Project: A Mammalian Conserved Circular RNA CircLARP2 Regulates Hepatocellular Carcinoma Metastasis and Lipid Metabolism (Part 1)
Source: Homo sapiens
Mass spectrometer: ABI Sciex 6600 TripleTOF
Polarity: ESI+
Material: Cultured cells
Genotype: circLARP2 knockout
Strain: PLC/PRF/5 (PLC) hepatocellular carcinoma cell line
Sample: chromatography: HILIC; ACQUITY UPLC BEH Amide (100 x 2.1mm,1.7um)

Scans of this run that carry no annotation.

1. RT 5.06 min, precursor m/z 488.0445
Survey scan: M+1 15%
strong (>30%): 160.0348
medium (5-30%): 324.0467
weak (<5%): 242.0371

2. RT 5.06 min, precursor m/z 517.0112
strong (>30%): 104.9907 186.9970 188.9969 269.0006 271.0072
medium (5-30%): 106.9959 128.9522 188.0014 270.0018 292.9649
weak (<5%): 105.9982 160.0294 226.9821 226.9927

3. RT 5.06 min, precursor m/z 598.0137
strong (>30%): 268.9983 270.0018
medium (5-30%): 104.9922 186.9950 187.9975
weak (<5%): 105.9953 350.9989 351.9974 433.0030 434.0153

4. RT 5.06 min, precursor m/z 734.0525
strong (>30%): 324.0366 488.0460
medium (5-30%): 269.0006 406.0433 570.0388
weak (<5%): 160.0312 186.9931 242.0306 270.0018 350.9989 433.0117 515.0132

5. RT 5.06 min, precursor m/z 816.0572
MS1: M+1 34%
strong (>30%): 324.0416 488.0398 570.0455
medium (5-30%): 160.0348 269.0006 406.0433 433.0001 514.9973 652.0533
weak (<5%): 350.9857 351.0121 597.0062 734.0244 734.0777

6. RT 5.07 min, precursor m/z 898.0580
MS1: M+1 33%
strong (>30%): 488.0491 570.0522
medium (5-30%): 324.0391 515.0036 652.0569 734.0472
weak (<5%): 268.9983 406.0405 433.0001 597.0027 678.9978 816.0635 816.1076 843.0012

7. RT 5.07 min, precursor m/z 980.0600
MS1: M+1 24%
strong (>30%): 488.0460 570.0555 652.0533 734.0625 816.0594
medium (5-30%): 269.0029 324.0341 433.0147 514.9940 596.9855 597.0130 679.0308 843.0257 898.0794

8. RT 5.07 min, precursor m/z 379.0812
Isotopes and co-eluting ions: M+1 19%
strong (>30%): 160.0384
weak (<5%): 104.9908 161.0372 162.0392 187.0009 187.0085 297.0875 297.1117

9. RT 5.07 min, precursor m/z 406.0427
strong (>30%): 160.0348
weak (<5%): 242.0481

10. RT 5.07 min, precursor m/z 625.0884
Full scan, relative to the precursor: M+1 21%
strong (>30%): 268.9984 324.0468 379.0825
medium (5-30%): 104.9951 160.0313 186.9836 186.9970 297.0802 432.9973
weak (<5%): 242.0416 269.9973 325.0493 351.0042 488.0430

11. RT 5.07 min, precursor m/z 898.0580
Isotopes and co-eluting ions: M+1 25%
strong (>30%): 570.0490
medium (5-30%): 324.0392 488.0461 514.9974 652.0607 734.0589
weak (<5%): 268.9892 406.0406 432.9797 433.0002 597.0098 679.0200 816.0677 816.1158

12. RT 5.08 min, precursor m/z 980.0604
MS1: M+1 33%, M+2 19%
strong (>30%): 488.0461 570.0490 652.0535 734.0513 816.0557
medium (5-30%): 268.9984 324.0443 432.9973 515.0037 597.0063 679.0273 843.0300 898.0460
weak (<5%): 761.0096

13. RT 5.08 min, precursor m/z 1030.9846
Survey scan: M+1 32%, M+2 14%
strong (>30%): 702.9851 784.9700 866.9721 948.9912
medium (5-30%): 538.9606 538.9834 570.0456 620.9639 620.9884 1030.9773
weak (<5%): 292.9554 515.0005 652.0571 652.0786

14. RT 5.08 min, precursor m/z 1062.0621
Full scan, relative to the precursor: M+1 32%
strong (>30%): 570.0490 734.0589 816.0596 898.0502
medium (5-30%): 433.0206 488.0430 515.0070 652.0463 679.0053 761.0329 843.0055 925.0410 980.0676
weak (<5%): 597.0063

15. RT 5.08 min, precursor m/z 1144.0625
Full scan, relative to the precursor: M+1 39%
strong (>30%): 734.0703 816.0476 898.0460 980.0764 1062.0796
medium (5-30%): 433.0002 515.0229 570.0422 652.0499 679.0090 761.0135 843.0055 843.0585 1007.0507

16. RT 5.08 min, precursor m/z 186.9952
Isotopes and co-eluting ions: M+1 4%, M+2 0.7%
strong (>30%): 104.9936
weak (<5%): 105.3496

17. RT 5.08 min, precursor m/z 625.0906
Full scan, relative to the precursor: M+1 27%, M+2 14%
strong (>30%): 268.9938 379.0742
medium (5-30%): 104.9908 160.0313 186.9970 242.0416 297.0778 324.0417 325.0366 432.9914 488.0461
weak (<5%): 270.0019 434.0008 515.0070

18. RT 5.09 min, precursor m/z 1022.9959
strong (>30%): 514.9910 530.9943 679.0016 694.9901 776.9863 858.9926
medium (5-30%): 432.9914 448.9818 597.0029 597.0269 612.9778 761.0019 843.0137 941.0040

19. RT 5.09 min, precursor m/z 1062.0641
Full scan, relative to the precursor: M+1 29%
strong (>30%): 570.0422 734.0513 816.0637 898.0712
medium (5-30%): 488.0493 515.0133 652.0571 679.0090 843.0300 980.0500 1007.0106
weak (<5%): 597.0166 761.0406 1062.0568

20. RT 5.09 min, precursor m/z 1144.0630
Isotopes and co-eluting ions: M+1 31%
strong (>30%): 816.0476 898.0544 980.0544 1062.0887
medium (5-30%): 515.0165 515.0356 570.0456 652.0463 734.0817 760.9941 761.0251 843.0014 925.0496 1007.0106

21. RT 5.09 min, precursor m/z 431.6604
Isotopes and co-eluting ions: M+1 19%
strong (>30%): 160.0401

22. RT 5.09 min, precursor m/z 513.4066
strong (>30%): 104.9878 128.9474 160.0294 160.0383 186.9931 292.9600 292.9817 324.0315 324.0492 347.9804 374.9296 429.9905

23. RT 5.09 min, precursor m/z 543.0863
strong (>30%): 160.0312 297.0801 379.0796
medium (5-30%): 104.9864 161.0318 186.9931 242.0327 269.0006 270.0110 324.0391 325.0339
weak (<5%): 162.0480 187.9975 242.0458

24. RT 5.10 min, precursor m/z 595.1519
strong (>30%): 104.9936 160.0330 269.0029 292.9456 324.0264 324.0568 347.9987 374.9704 429.9963 456.9639 538.9310
medium (5-30%): 128.9522 348.0119 349.0035

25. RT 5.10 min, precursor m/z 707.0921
strong (>30%): 268.9937 324.0391 379.0768
medium (5-30%): 160.0312 186.9969 269.9972 270.0110 325.0517 406.0461 433.0059 461.0825 488.0366 515.0067 543.0983

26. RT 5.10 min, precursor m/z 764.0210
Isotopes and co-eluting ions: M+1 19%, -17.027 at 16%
strong (>30%): 268.9937 269.9995 270.9886 433.0234 433.9889 434.0123 435.0112 435.9994 514.9908 515.9926 517.0145 518.0056 518.0343
medium (5-30%): 272.0051

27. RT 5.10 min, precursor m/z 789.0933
strong (>30%): 268.9960 324.0441 379.0878 433.0000 488.0522 515.0163 543.0885 570.0353 625.0885
medium (5-30%): 160.0383 186.9950 434.0006 461.0855 597.0095

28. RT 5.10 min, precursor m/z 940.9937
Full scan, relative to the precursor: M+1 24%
strong (>30%): 433.0029 448.9757 514.9971 530.9747 612.9776 694.9527 694.9824
medium (5-30%): 268.9914 284.9651 596.9992 679.0233 695.0305 761.0093 776.9860

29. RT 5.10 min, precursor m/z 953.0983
strong (>30%): 268.9983 433.0117 515.0099 543.0820 570.0387 625.0920 679.0050 707.1116 761.0132
medium (5-30%): 324.0365 596.9958 789.1011 843.0051 844.0051

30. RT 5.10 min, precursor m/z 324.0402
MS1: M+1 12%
strong (>30%): 160.0365

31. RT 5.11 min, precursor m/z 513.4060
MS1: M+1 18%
strong (>30%): 160.0348 292.9696
medium (5-30%): 128.9538 186.9912 324.0315 347.9883

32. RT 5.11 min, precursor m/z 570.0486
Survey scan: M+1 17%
strong (>30%): 160.0330 324.0391
medium (5-30%): 242.0371
weak (<5%): 186.9989 269.0006

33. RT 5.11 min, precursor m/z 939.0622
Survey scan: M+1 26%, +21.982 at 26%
strong (>30%): 324.0290 324.0467 432.9883 488.0428 514.9908 570.0487 570.0756 652.0568 734.0396 734.0624 734.0928 816.0754 843.0256 899.0776

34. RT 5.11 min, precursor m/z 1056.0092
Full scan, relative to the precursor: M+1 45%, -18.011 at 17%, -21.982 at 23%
strong (>30%): 515.0067 597.0336 612.9950 760.9899 761.0558 776.9781 858.9675 859.0334 924.9937 925.0406
medium (5-30%): 432.9941 448.9727 530.9617 596.9889

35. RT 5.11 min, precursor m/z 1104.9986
strong (>30%): 612.9741 679.0123 694.9749 695.0009 761.0054 777.0212 843.0337 858.9840 925.0449 940.9821
medium (5-30%): 515.0067 612.9985 859.0417 941.0596

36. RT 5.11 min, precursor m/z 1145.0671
strong (>30%): 735.0717 816.0473 817.0632 899.0607 899.0945 981.0705
medium (5-30%): 515.0004 570.0353 653.0799 734.0738 735.0374 843.0337 898.0877 1063.0732

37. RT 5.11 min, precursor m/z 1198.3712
strong (>30%): 515.0004 570.0487 597.0198 679.0013 679.0526 761.0016 842.9929 843.0378 925.0065 925.0449 1007.0146 1007.0682 1089.0154 1170.9966

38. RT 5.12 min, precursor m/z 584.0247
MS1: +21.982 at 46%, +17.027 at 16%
strong (>30%): 160.0349 186.9952 268.9940 277.9966 324.0293 338.0238 360.0021 442.0240
medium (5-30%): 104.9923 161.0427 187.0087 242.0439 325.0394 433.0093

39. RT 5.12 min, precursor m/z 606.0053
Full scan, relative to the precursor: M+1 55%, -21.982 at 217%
strong (>30%): 268.9940 278.0036 359.9995 442.0062
medium (5-30%): 104.9880 186.9952 189.0029 195.9921 270.0160 284.9631 286.9663 359.9781 360.0181 435.0087

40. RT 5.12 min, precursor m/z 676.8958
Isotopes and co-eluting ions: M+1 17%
strong (>30%): 268.9963 324.0420 344.9858 346.0019 348.9829 349.0144 430.9765 512.9970

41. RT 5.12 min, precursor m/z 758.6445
strong (>30%): 268.9871 281.0413 347.9992 348.9934 511.9886 512.9238

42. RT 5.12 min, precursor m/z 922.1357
strong (>30%): 269.0009 430.0172 515.0073 593.9926 594.0096 620.9679 675.9883 676.0175 757.9702 757.9973 758.0205 758.0669 839.9855 840.0018

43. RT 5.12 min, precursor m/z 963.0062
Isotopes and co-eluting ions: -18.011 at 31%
strong (>30%): 268.9940 514.9786 515.0169 597.0136 636.9958 678.9985 717.0079 782.9521 782.9915 783.0544 798.9934 837.0070 842.9939 843.0265

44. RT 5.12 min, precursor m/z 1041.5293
strong (>30%): 269.0078 351.0019 432.9800 433.0151 433.9894 514.9946 597.0205 597.0446 605.9845 843.0061 851.9855 852.0225 1016.0258 1016.0840

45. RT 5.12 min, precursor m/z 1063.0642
strong (>30%): 570.0326 571.0496 734.0556 735.0573 817.0641 899.0702
medium (5-30%): 515.0137 653.0375 816.0683 898.0424 898.0593 981.0628 981.1068 1063.0745

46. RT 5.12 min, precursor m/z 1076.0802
strong (>30%): 515.0137 688.0176 852.0225 934.0516 1016.0034
medium (5-30%): 514.9977 570.0326 570.0527 652.0648 679.0058 734.0442 843.0061 934.0859 1016.0750

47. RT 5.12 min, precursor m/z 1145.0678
strong (>30%): 816.0763 817.0521 898.0761 899.0491 980.0683 981.0628 1063.0652 1063.1248
medium (5-30%): 596.9965 653.0555 734.0518 816.1165 898.1182 1145.0800

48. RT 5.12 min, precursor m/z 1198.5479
strong (>30%): 433.0093 515.0105 515.0392 597.0068 679.0131 761.0296 843.0225 925.0032 1007.0292
medium (5-30%): 898.0719 1062.0713 1088.9980 1144.0674 1171.0508

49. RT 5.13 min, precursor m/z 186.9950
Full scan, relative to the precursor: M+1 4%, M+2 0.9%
strong (>30%): 104.9980
weak (<5%): 104.6786

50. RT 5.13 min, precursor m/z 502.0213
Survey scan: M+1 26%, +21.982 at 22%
strong (>30%): 104.9937 174.0139 186.9971 195.9980 277.9989
medium (5-30%): 160.0367 256.0130 268.9963 338.0109 360.0021
weak (<5%): 187.9919 269.9975 324.0293 324.0496

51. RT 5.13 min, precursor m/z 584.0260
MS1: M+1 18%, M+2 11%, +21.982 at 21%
strong (>30%): 277.9989 338.0161 360.0021 441.9974
medium (5-30%): 160.0349 174.0065 174.0213 186.9914 195.9960 256.0198 269.0009 324.0319
weak (<5%): 104.9937 432.9888

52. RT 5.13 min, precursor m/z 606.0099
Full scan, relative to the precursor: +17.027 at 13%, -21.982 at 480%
strong (>30%): 278.0036 360.0021 441.9915
medium (5-30%): 186.9875 195.9960 268.9917 269.0009
weak (<5%): 104.9894 160.0296 186.9991 196.0157 202.9621 277.1327 284.9560

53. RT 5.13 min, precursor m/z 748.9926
strong (>30%): 442.0062 443.0172 524.0106 525.0050 525.0340 607.0157
medium (5-30%): 104.9908 160.0367 268.9917 360.0074 360.9973 432.9917 433.0210 503.0456

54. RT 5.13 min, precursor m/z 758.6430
strong (>30%): 268.9963 433.0122 512.9747 525.0018

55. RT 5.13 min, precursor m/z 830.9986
strong (>30%): 269.0055 525.0146 606.0191 607.0123 689.0095
medium (5-30%): 186.9952 268.9963 278.0083 324.0394 432.9947 433.0210 441.9944 524.0138 605.9880

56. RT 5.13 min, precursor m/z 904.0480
strong (>30%): 268.9894 432.9917 494.0439 515.0042 515.0424 576.0202 576.0775 658.0133 658.0494 679.0351 740.0413 740.0910
medium (5-30%): 269.0009 433.0385

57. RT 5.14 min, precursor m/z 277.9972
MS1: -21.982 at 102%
strong (>30%): 112.9608 195.9901

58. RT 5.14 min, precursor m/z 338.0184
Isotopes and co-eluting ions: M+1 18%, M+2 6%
strong (>30%): 174.0120 195.9960
medium (5-30%): 104.9937
weak (<5%): 84.9641

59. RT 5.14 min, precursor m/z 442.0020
strong (>30%): 195.9980 277.9989
medium (5-30%): 104.9908
weak (<5%): 186.9914 277.1420

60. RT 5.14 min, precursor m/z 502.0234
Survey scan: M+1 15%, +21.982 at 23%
strong (>30%): 277.9989
medium (5-30%): 104.9923 174.0157 186.9991 195.9941 256.0153 338.0057 360.0048
weak (<5%): 160.0367 269.0032
